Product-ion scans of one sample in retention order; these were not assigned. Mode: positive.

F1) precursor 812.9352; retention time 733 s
238.832 1145
351.747 1240
400.347 1240
437.821 1097
438.312 1256
453.328 1368
473.198 1432
489.350 1511
525.374 1479
640.971 1160
763.844 1240
764.232 4786
764.571 6171
764.905 5470
765.236 2131
765.573 1479
795.592 1320
812.939 10000

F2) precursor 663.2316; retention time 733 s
158.971 1020
221.015 870
255.074 895
357.737 602
386.260 619
424.795 895
438.316 660
446.801 602
451.060 627
464.998 644
467.335 995
490.335 610
503.667 619
567.910 769
607.444 1062
661.461 627
661.498 694
663.233 10000

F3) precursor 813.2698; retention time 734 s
203.075 1302
409.287 1756
453.325 2954
511.347 1323
525.380 2232
541.379 1323
678.700 1323
744.886 1488
760.030 1467
764.230 5993
764.563 9756
764.904 9693
765.069 1674
765.236 3656
765.571 1467
769.883 1653
803.257 1819
813.268 10000

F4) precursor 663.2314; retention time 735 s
235.030 915
279.176 1021
302.220 781
313.208 703
316.199 723
334.889 771
345.220 732
380.272 858
388.262 1204
438.312 944
460.841 1156
526.382 1002
546.889 944
551.412 867
554.396 1060
576.405 713
589.758 828
663.232 10000

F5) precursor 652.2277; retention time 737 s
87.049 1913
97.030 2203
146.923 1622
174.082 1695
208.150 1695
233.192 1646
252.210 1840
315.203 2228
351.729 1671
372.239 1936
380.779 1744
397.277 2010
405.268 1719
450.313 1671
494.005 1791
505.368 2446
547.392 1671
652.226 10000

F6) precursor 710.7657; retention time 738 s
117.099 2727
165.107 1559
180.111 1559
329.894 1602
352.740 1559
353.106 1580
366.249 1559
366.751 1602
367.166 1624
412.293 1904
425.793 1775
445.987 1753
464.000 1602
464.668 1559
672.072 1688
674.481 2793
692.025 1646
710.767 10000

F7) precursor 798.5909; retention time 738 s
186.129 880
189.091 903
198.128 821
221.018 1114
273.212 1008
431.312 786
447.327 774
489.350 762
518.877 821
576.405 880
583.944 774
613.075 903
678.799 797
693.007 774
777.425 821
779.234 809
780.105 774
798.594 10000

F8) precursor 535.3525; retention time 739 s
104.999 1443
135.013 1340
139.074 1403
155.044 1484
185.054 1422
199.072 1299
233.131 1196
285.244 1237
287.120 1299
288.128 1196
301.225 1959
317.381 1257
325.224 2412
336.824 1278
349.168 1443
355.007 1422
371.081 1216
535.353 10000

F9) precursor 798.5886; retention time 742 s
157.136 659
206.149 754
295.200 687
306.211 1126
389.264 811
467.825 696
496.354 659
519.373 1145
548.385 706
554.407 897
641.967 687
753.761 668
757.198 659
759.048 716
764.095 869
769.270 687
780.498 687
798.593 10000

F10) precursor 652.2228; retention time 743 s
158.973 720
174.077 720
208.152 740
342.734 915
388.271 945
388.757 709
402.266 730
444.983 792
460.332 833
467.354 935
474.815 771
496.852 760
496.890 709
497.861 709
511.365 1460
563.407 720
621.459 730
652.226 10000

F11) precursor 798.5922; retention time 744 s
117.100 635
158.974 626
186.134 610
221.015 827
335.223 610
375.259 869
389.275 776
438.311 844
447.319 618
467.831 1511
518.368 635
549.397 677
576.928 768
699.722 877
768.505 677
774.258 618
793.516 768
798.593 10000

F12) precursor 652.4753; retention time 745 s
294.201 998
329.692 778
330.219 789
380.264 1316
381.249 910
430.980 801
438.297 943
452.303 1195
467.344 954
496.348 789
518.367 921
519.363 822
526.361 1042
554.413 1513
555.392 1250
613.943 2051
615.175 910
652.474 10000

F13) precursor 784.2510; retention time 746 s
99.086 606
117.096 566
186.131 485
313.219 424
373.255 682
389.284 419
438.316 687
447.326 460
467.333 545
496.353 702
497.373 495
563.406 631
641.466 762
679.498 444
719.529 424
764.573 419
764.893 662
784.252 10000

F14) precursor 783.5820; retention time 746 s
115.081 467
117.100 457
186.138 650
380.264 622
409.289 1070
409.792 485
458.324 439
496.356 627
496.863 727
505.359 553
525.371 787
554.407 668
612.455 553
642.467 439
737.539 439
738.537 627
764.567 508
783.583 10000

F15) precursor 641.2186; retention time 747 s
81.081 1143
186.132 1250
224.164 1143
244.180 1285
255.063 1143
273.153 1143
301.195 1214
380.263 2517
388.268 1125
393.105 1411
495.336 1232
505.221 1125
516.870 1125
533.361 1232
598.422 1125
611.438 1125
638.794 1196
641.220 10000

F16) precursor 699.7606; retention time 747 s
118.099 1366
158.975 2786
163.010 1401
221.019 1716
230.156 1313
329.261 1418
373.763 1454
418.285 1331
421.287 1296
427.212 1979
519.023 1296
541.365 1313
581.387 1506
583.443 1471
663.969 1418
680.759 1296
696.781 1313
699.759 10000

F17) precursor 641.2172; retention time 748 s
108.097 890
115.094 942
148.128 955
158.971 1309
210.018 930
215.137 1113
267.082 851
292.341 890
295.200 942
354.991 851
373.255 1152
438.314 1230
446.319 864
447.314 942
518.384 890
583.920 1348
638.115 1021
641.216 10000

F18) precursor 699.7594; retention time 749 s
158.973 2146
226.961 1720
315.227 1218
412.292 1126
415.962 1126
437.292 1111
489.345 1233
524.363 1537
568.402 1461
573.290 1111
627.448 1202
635.581 1141
651.459 1126
670.495 2313
679.481 1431
696.298 1370
697.498 1583
699.755 10000

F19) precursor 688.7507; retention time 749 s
314.261 1231
395.273 958
409.286 1245
446.314 1039
450.656 1081
460.341 1259
461.331 958
496.349 999
497.839 944
504.358 971
545.395 1013
561.385 1094
585.425 971
600.417 985
604.706 1026
627.936 1368
685.512 1245
688.751 10000

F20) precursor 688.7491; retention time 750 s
361.246 692
387.262 711
396.248 663
460.328 768
475.836 653
479.348 759
490.837 692
547.083 653
589.434 653
594.232 912
620.471 682
621.636 692
668.150 1028
673.988 730
684.794 653
685.483 653
687.179 740
688.749 10000

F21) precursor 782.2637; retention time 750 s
117.097 4631
233.188 7920
255.171 4373
380.268 7231
409.285 8569
409.787 7402
438.307 10000
438.809 7100
447.320 7749
467.334 4893
526.382 4761
553.892 6191
554.398 6929
612.954 4546
621.456 5283
699.534 5322
737.544 9741
779.572 5239

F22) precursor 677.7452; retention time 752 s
186.140 901
342.245 820
373.253 972
374.252 1100
419.973 797
421.311 808
427.185 1007
438.314 948
445.311 784
460.345 808
467.836 855
473.178 984
484.690 784
583.440 784
663.226 843
674.987 937
675.245 797
677.745 10000

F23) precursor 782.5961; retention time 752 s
273.200 5249
313.214 3718
327.247 4670
380.267 5415
409.290 4546
438.312 6489
438.813 5249
467.334 8555
496.864 6362
505.356 10000
525.379 7148
554.392 6733
554.900 4712
564.397 4421
583.430 5825
583.941 4421
737.543 5869
780.370 4050

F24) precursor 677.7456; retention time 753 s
149.148 1367
191.136 1252
328.249 1268
357.264 1202
359.745 1219
367.257 1384
373.251 1532
374.747 1202
388.259 1202
415.954 1285
427.172 1367
438.302 1681
584.415 1367
612.962 1499
662.990 1202
663.451 1268
663.589 1219
677.747 10000

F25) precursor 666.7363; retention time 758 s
108.097 2549
117.097 1841
158.975 1870
161.025 2209
166.135 2295
194.130 1926
255.070 2153
271.123 1813
307.085 2437
326.135 1954
445.319 1870
449.988 3174
468.335 2153
511.865 1954
526.851 1926
591.412 1898
663.196 2295
666.733 10000

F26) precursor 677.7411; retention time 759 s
166.140 613
247.831 696
341.752 638
342.245 605
380.273 712
400.796 638
402.278 1698
409.289 878
438.310 928
438.804 779
439.307 630
454.673 1168
489.366 654
641.202 688
673.969 613
674.202 696
675.901 613
677.745 10000

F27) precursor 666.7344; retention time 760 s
158.970 1649
185.121 1720
230.998 1201
314.219 1147
323.215 1272
353.250 1165
395.283 1362
425.184 1255
429.323 1183
453.817 1398
460.332 2061
475.313 1344
503.356 1147
511.405 1255
651.853 1272
661.517 1666
663.236 1237
666.738 10000

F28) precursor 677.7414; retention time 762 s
117.098 684
408.826 643
427.175 684
438.321 835
473.831 634
474.329 659
490.337 776
490.836 751
496.355 985
553.729 651
554.400 1085
570.422 751
609.416 851
618.763 684
649.529 634
663.235 651
665.472 684
677.741 10000

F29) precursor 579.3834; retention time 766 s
205.023 1071
209.025 1161
221.088 1071
236.989 1357
255.070 1482
309.168 1179
315.178 1285
327.243 2695
328.242 1304
344.245 1250
373.250 1536
437.222 1071
445.076 1179
445.168 1053
467.208 1143
531.672 1125
576.451 1660
579.381 10000

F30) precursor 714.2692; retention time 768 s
186.134 1877
195.120 1760
313.208 1714
324.213 1808
327.247 2019
343.245 2065
345.218 1714
417.284 3567
421.300 1737
432.288 2793
436.328 1971
465.323 2042
497.350 1714
659.141 1877
692.503 1737
711.470 2559
712.479 1854
714.272 10000

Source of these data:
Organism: Mus musculus
Instrument: maXis
Study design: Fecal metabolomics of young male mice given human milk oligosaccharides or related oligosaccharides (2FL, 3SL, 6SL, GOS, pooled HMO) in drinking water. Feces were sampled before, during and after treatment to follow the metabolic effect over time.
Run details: time: day of treatment: d3; treatment stage: Treatment; method: C18 reverse phase, positive ESI LC-MS/MS; treatment: GOS in drinking water; material: feces
